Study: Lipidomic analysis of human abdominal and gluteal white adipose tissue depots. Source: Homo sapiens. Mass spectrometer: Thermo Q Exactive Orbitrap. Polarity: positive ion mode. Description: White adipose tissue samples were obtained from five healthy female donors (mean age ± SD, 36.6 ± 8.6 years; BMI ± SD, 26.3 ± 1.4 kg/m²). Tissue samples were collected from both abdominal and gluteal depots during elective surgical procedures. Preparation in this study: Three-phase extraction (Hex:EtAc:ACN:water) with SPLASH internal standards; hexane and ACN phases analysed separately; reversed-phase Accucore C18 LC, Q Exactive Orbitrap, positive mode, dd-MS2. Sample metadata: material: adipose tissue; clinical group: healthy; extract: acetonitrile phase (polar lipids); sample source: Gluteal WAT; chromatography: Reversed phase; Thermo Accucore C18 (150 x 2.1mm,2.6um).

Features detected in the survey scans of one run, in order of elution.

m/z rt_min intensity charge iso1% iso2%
891.656 15.10 1.6e5 1 54 -
661.540 15.10 1.5e5 1 41 -
631.555 15.10 1.2e5 - - -
640.589 15.10 9.0e4 - - -
300.218 15.10 6.4e4 - - -
453.399 15.10 5.4e4 - - -
373.296 15.10 5.2e4 - - -
356.289 15.10 5.2e4 - - -
492.885 15.10 5.0e4 - - -
833.712 15.14 9.2e4 1 85 -
852.686 15.14 6.1e4 - - -
959.643 15.19 5.9e4 - - -
497.425 15.19 5.8e4 - - -
475.311 15.19 5.4e4 - - -
295.212 15.19 5.4e4 - - -
483.648 15.23 1.1e5 - - -
307.191 15.23 5.7e4 - - -
619.529 15.28 2.3e5 - - -
272.945 15.28 1.1e5 - - -
614.574 15.28 9.8e4 - - -
648.630 15.37 1.3e5 - - -
891.786 15.37 5.2e4 - - -
708.615 15.41 1.0e5 - - -
841.723 15.41 6.6e4 - - -
372.167 15.41 6.0e4 - - -
499.906 15.41 5.8e4 - - -
359.206 15.41 5.8e4 - - -
713.571 15.46 8.8e4 - - -
483.982 15.50 1.0e5 - - -
521.993 15.50 6.0e4 - - -
616.818 15.50 5.4e4 - - -
682.600 15.55 1.9e5 1 45 -
537.573 15.55 1.8e5 - - -
687.555 15.55 8.4e4 - - -
893.801 15.55 6.4e4 - - -
862.752 15.59 9.9e4 1 64 -
710.630 15.59 5.5e4 - - -
563.823 15.59 5.3e4 - - -
914.784 15.64 1.0e5 - - -
867.708 15.64 6.6e4 - - -
